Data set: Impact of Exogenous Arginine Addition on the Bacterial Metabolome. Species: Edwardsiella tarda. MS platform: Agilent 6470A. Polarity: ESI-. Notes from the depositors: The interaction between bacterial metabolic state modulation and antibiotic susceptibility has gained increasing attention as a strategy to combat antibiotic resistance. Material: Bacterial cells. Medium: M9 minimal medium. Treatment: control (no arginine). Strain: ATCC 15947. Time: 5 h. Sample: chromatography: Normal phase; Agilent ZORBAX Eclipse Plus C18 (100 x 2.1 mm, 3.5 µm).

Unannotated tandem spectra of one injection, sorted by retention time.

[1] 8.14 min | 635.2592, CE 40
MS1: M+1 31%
Small [below 10%] at m/z 158.9773,629.5698,98.9725,59.0005,260.0867.
Medium [10-40%] at m/z 635.2639,407.2185.
Large [above 40% of base peak] at m/z 78.9578,218.1749,152.9948,171.0053.

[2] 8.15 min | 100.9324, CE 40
Small [below 10%] at m/z 85.9996,57.0332,64.0084.
Large [above 40% of base peak] at m/z 100.9322.

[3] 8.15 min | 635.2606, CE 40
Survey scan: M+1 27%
Small [below 10%] at m/z 158.9783,67.0005,63.0579.
Medium [10-40%] at m/z 219.8910,635.2513,407.2200.
Large [above 40% of base peak] at m/z 78.9578,152.9947,171.0053.

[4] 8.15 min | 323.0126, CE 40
Medium [10-40%] at m/z 262.9944,216.9895,178.9922,282.9799,219.0046,239.7295,158.0339,81.9322,59.0227,72.9799,125.8808.
Large [above 40% of base peak] at m/z 265.1476,96.9587,302.9884.

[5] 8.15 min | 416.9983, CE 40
Medium [10-40%] at m/z 396.9925,272.9942,194.9025,52.9325.
Large [above 40% of base peak] at m/z 416.9942.

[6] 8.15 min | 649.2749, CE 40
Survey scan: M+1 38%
Small [below 10%] at m/z 344.8681.
Medium [10-40%] at m/z 171.0050,649.2805,421.2363.
Large [above 40% of base peak] at m/z 78.9578,152.9948,220.2721.

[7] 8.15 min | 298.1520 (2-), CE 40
Small [below 10%] at m/z 267.2346,278.9872,98.9544,78.9576,237.2189,185.0069,220.2455,218.9869,224.7907,94.9232,259.0000,131.0082,58.4576,306.4081,524.2482,220.2926,73.3314.
Medium [10-40%] at m/z 184.0143,79.9562,183.0114,152.9947.
Large [above 40% of base peak] at m/z 298.1559.

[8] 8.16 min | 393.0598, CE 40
Small [below 10%] at m/z 185.0212,226.1884,78.9578,110.9839.
Large [above 40% of base peak] at m/z 225.1859.

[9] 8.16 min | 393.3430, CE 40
Small [below 10%] at m/z 226.1881,78.9578,185.0209,110.9840.
Large [above 40% of base peak] at m/z 225.1859.

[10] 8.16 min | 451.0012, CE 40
Small [below 10%] at m/z 153.1189,227.2029,124.0517.
Medium [10-40%] at m/z 283.2274,283.2622,393.2052,254.2202,224.7938,110.9743,78.9579,167.0108,178.9463,231.1575,205.0079,283.1415,306.9831.
Large [above 40% of base peak] at m/z 225.1852,253.2171.

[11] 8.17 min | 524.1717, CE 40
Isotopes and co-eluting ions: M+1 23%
Small [below 10%] at m/z 235.9175,180.8996,506.1644,114.9478,256.2654,199.8777,144.0381,67.9484,65.0901.
Medium [10-40%] at m/z 179.8911,196.8946,178.8835,141.9589,115.9195,99.9244.
Large [above 40% of base peak] at m/z 78.9578,524.1711,152.9945,218.9709,227.2007.

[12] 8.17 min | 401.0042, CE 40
Small [below 10%] at m/z 395.2654,97.9389,71.9242,249.7425,256.9814.
Medium [10-40%] at m/z 96.9588,112.9845,340.9834,333.1381.
Large [above 40% of base peak] at m/z 265.1476.

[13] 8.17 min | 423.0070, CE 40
Small [below 10%] at m/z 78.9578,225.1855,152.9948,214.0478.
Large [above 40% of base peak] at m/z 227.2013.

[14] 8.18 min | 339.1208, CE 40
Small [below 10%] at m/z 290.9858,78.9581,96.9593,102.9478,129.9777.
Medium [10-40%] at m/z 219.7667,339.1229,278.9864,298.9946,318.9909.
Large [above 40% of base peak] at m/z 171.1017,271.2276.

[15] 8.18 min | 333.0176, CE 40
Small [below 10%] at m/z 266.1522,112.9847.
Large [above 40% of base peak] at m/z 265.1480,96.9589.

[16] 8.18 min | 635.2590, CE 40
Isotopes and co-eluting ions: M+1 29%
Small [below 10%] at m/z 253.2190,96.9684,418.2929,102.0910.
Medium [10-40%] at m/z 171.0054,635.2641,407.2203,158.9768.
Large [above 40% of base peak] at m/z 78.9577,152.9949.

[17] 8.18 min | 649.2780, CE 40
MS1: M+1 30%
Small [below 10%] at m/z 329.2244,450.9683,63.9818.
Medium [10-40%] at m/z 171.0060,649.2824,421.2357.
Large [above 40% of base peak] at m/z 78.9578,152.9949.

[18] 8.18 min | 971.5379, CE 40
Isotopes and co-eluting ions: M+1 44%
Small [below 10%] at m/z 96.9683,524.1776,195.1190,413.9079,169.9707,111.1247.
Medium [10-40%] at m/z 219.1163,227.2018,971.5450,253.2164,546.2865,520.2684.
Large [above 40% of base peak] at m/z 152.9945,78.9577.

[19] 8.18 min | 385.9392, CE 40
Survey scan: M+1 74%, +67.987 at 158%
Medium [10-40%] at m/z 326.9893,171.8345,239.0761,184.2056,155.0760.
Large [above 40% of base peak] at m/z 112.9841,113.9879.

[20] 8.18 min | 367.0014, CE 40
Small [below 10%] at m/z 78.9578,326.9860,152.9951,110.9839,240.9877,224.7939,146.9869,306.9791,99.8620,150.9546,143.8367,287.7095,313.7702.
Medium [10-40%] at m/z 167.0106.
Large [above 40% of base peak] at m/z 199.1698.

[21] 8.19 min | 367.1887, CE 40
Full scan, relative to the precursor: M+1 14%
Small [below 10%] at m/z 346.9930,110.9838,326.9868,167.0104,200.1734,78.9579,178.9918,152.9947,278.9878,56.9572,306.9792.
Medium [10-40%] at m/z 367.1895,218.2358,218.2099.
Large [above 40% of base peak] at m/z 199.1698.

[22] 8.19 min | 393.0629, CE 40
Small [below 10%] at m/z 185.0213,78.9577,110.9839,226.1881,217.7535.
Large [above 40% of base peak] at m/z 225.1858.

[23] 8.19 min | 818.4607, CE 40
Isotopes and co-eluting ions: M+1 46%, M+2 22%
Small [below 10%] at m/z 695.6503,790.9267,751.2515,655.9099,326.8684,202.9730,377.7395.
Medium [10-40%] at m/z 393.2038.
Large [above 40% of base peak] at m/z 227.2012,424.2462,225.1853.

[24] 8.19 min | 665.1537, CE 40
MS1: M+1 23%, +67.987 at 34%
Medium [10-40%] at m/z 112.9842,393.2062,86.0928,85.8646.
Large [above 40% of base peak] at m/z 225.1860,461.1921.

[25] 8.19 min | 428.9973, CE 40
Small [below 10%] at m/z 61.9174.
Medium [10-40%] at m/z 229.2065,230.2117,218.1653,311.7756,120.9910,264.8635,194.9380,76.8843,111.1495,54.0254.
Large [above 40% of base peak] at m/z 218.1388.

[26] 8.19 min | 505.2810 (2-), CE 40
Medium [10-40%] at m/z 340.9847,224.7879,269.2127,227.2010,437.2370,514.9512,100.5019,167.8803,164.9269,218.1031,87.5779,294.8065,107.4040,177.6721.
Large [above 40% of base peak] at m/z 253.2160,218.1361,267.2326,152.9945,78.9578,505.2871.

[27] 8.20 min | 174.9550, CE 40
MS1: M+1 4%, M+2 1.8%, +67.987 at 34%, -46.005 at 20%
Small [below 10%] at m/z 160.9759.
Medium [10-40%] at m/z 118.9650,174.9551.
Large [above 40% of base peak] at m/z 146.9601.

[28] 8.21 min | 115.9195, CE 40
Small [below 10%] at m/z 100.9249.
Medium [10-40%] at m/z 99.9245.
Large [above 40% of base peak] at m/z 115.9197.

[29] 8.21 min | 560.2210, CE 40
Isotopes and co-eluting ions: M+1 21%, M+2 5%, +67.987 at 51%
Small [below 10%] at m/z 78.9578,112.9846,196.0374,140.0106.
Medium [10-40%] at m/z 492.2338.
Large [above 40% of base peak] at m/z 227.2012,424.2466.

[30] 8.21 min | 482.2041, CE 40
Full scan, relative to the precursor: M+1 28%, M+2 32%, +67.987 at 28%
Small [below 10%] at m/z 228.2048,96.9684,171.0049,214.0482,285.1591,140.0107.
Medium [10-40%] at m/z 424.2465,78.9578,381.2041.
Large [above 40% of base peak] at m/z 227.2011,152.9948.

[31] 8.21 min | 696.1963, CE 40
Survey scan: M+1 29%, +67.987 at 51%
Small [below 10%] at m/z 78.9577,180.9715,228.2052,196.0378,560.2216.
Medium [10-40%] at m/z 492.2340,424.2471,112.9843,217.8799.
Large [above 40% of base peak] at m/z 227.2011.

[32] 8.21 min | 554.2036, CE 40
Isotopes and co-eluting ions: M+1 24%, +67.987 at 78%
Small [below 10%] at m/z 121.9997,223.9636,462.1956,530.1165,497.6791,282.1035,215.2113,180.9213.
Medium [10-40%] at m/z 347.1294,267.2326,152.9948,227.2009,136.9312,279.9910,140.0103.
Large [above 40% of base peak] at m/z 78.9578,508.1992,196.0371,298.0007,164.9261.

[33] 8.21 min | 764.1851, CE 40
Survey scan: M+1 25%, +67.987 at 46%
Small [below 10%] at m/z 560.2243,180.9745,248.9618,508.7991,195.9992,196.0383,102.9108.
Medium [10-40%] at m/z 492.2326,218.7692,424.2472.
Large [above 40% of base peak] at m/z 227.2010,112.9844.

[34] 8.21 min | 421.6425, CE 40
Small [below 10%] at m/z 110.9842,167.0108,196.0371,240.0298,225.2087,239.2025,185.0206,234.7469,401.0011,218.8420.
Medium [10-40%] at m/z 254.2214.
Large [above 40% of base peak] at m/z 253.2170,225.1852,152.9945,78.9578.

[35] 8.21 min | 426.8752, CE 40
Small [below 10%] at m/z 78.9578,230.2098,140.0104.
Large [above 40% of base peak] at m/z 229.2072,227.2012,228.2046.

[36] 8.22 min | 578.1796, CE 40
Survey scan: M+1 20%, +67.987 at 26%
Small [below 10%] at m/z 279.9675,78.9575,219.0643,227.2017,217.7700,152.9941,116.9191,217.8200,122.0544.
Medium [10-40%] at m/z 100.9323,219.0406.
Large [above 40% of base peak] at m/z 115.9194,130.9430.

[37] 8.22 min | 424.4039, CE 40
Small [below 10%] at m/z 228.2048,78.9578,214.0481.
Large [above 40% of base peak] at m/z 227.2017.

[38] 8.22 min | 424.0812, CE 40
Small [below 10%] at m/z 78.9578,214.0479.
Large [above 40% of base peak] at m/z 227.2016.

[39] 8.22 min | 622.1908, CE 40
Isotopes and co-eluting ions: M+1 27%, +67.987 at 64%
Small [below 10%] at m/z 223.9619,172.0213,108.0148,140.0103.
Medium [10-40%] at m/z 347.1297,325.9955,174.9552,298.0017,576.1947,146.9595,365.9909,357.1589.
Large [above 40% of base peak] at m/z 78.9578,508.1990,196.0368,152.9948,164.9263.

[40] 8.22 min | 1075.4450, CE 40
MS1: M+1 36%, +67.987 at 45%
Small [below 10%] at m/z 78.9578,228.2043,112.9846,425.2531,227.1750,214.0478,694.4581,493.2411.
Medium [10-40%] at m/z 424.2465,492.2332,871.4896.
Large [above 40% of base peak] at m/z 227.2011.

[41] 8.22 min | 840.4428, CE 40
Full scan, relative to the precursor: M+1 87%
Small [below 10%] at m/z 78.9580,840.4510,218.2624,602.6072,671.6210,772.8079,63.0452.
Medium [10-40%] at m/z 393.2049,218.2390,218.2165.
Large [above 40% of base peak] at m/z 227.2011,225.1854,424.2475.

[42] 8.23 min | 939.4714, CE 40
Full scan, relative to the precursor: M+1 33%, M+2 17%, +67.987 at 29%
Small [below 10%] at m/z 871.4835,492.2339,78.9578,228.2046,214.0476.
Medium [10-40%] at m/z 424.2468.
Large [above 40% of base peak] at m/z 227.2012.

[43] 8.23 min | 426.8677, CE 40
Small [below 10%] at m/z 78.9578,230.2095,218.7681,140.0105,216.0517.
Large [above 40% of base peak] at m/z 229.2073,227.2012,228.2046.

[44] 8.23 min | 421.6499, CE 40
Small [below 10%] at m/z 227.2000,167.0103,110.9834,400.7667,362.7514,253.2402,112.1502,88.0175.
Medium [10-40%] at m/z 225.1853,78.9577,254.2203.
Large [above 40% of base peak] at m/z 253.2171,152.9947.

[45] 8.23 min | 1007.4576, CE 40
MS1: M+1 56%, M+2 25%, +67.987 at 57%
Small [below 10%] at m/z 871.4841,78.9576,228.2037,152.9947,140.0103.
Medium [10-40%] at m/z 424.2466,492.2334.
Large [above 40% of base peak] at m/z 227.2011.

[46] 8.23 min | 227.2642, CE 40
Large [above 40% of base peak] at m/z 218.7451,221.7564.

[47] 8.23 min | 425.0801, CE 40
Small [below 10%] at m/z 78.9578,214.0479.
Large [above 40% of base peak] at m/z 227.2017,228.2048.

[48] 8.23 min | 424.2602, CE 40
Small [below 10%] at m/z 228.2045,78.9578,214.0479.
Large [above 40% of base peak] at m/z 227.2015.

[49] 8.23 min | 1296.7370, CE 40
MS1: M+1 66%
Small [below 10%] at m/z 872.4891,228.2045,214.0480.
Medium [10-40%] at m/z 871.4836,424.2466.
Large [above 40% of base peak] at m/z 227.2012.

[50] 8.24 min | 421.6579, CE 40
Small [below 10%] at m/z 239.9969,253.2479,64.8974,171.9829,300.9918.
Medium [10-40%] at m/z 78.9579,254.2208,227.2007.
Large [above 40% of base peak] at m/z 253.2172,152.9947,225.1853.

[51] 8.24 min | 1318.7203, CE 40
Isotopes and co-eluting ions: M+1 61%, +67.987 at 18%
Small [below 10%] at m/z 228.2041.
Medium [10-40%] at m/z 871.4843.
Large [above 40% of base peak] at m/z 227.2013,424.2468.

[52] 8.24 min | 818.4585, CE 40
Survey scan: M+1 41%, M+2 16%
Small [below 10%] at m/z 424.3069,382.2441,228.2025,297.7143,323.6702,371.0588.
Medium [10-40%] at m/z 393.2060.
Large [above 40% of base peak] at m/z 227.2011,424.2473,225.1857.

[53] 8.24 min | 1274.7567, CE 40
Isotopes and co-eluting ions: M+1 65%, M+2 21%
Small [below 10%] at m/z 425.2492,228.2048.
Large [above 40% of base peak] at m/z 227.2013,424.2468.

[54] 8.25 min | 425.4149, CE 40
Small [below 10%] at m/z 78.9578,229.2070,214.0480.
Large [above 40% of base peak] at m/z 228.2048,227.2012.

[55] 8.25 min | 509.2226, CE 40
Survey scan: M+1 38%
Small [below 10%] at m/z 218.0832,227.2249,218.1495,228.2041,140.0099,108.8600,87.9552,63.0065,64.0589.
Medium [10-40%] at m/z 509.2236,424.2477,218.1162,78.9576,218.7509.
Large [above 40% of base peak] at m/z 227.2011,61.9872.

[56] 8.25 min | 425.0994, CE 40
Small [below 10%] at m/z 78.9578,214.0477,140.0106.
Large [above 40% of base peak] at m/z 227.2016,228.2049.

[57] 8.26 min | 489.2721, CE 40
Small [below 10%] at m/z 218.7652,218.2658,78.9578,218.2032,152.9951,61.0022,225.8459.
Medium [10-40%] at m/z 489.2722,218.2334,218.7452.
Large [above 40% of base peak] at m/z 227.2012.

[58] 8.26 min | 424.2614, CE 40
Small [below 10%] at m/z 78.9578,228.2054.
Large [above 40% of base peak] at m/z 227.2016.

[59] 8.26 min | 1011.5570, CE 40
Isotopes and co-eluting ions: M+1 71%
Small [below 10%] at m/z 253.2164,116.9273,587.3065,586.4056,267.2329,546.2852,140.0104,214.0488,228.2048,686.3223,242.1953,185.9182.
Medium [10-40%] at m/z 78.9577,152.9946,424.2458,196.0372.
Large [above 40% of base peak] at m/z 227.2010,586.2996.

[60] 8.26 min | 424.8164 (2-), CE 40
Small [below 10%] at m/z 214.0483,78.9578.
Medium [10-40%] at m/z 228.2045.
Large [above 40% of base peak] at m/z 227.2014.
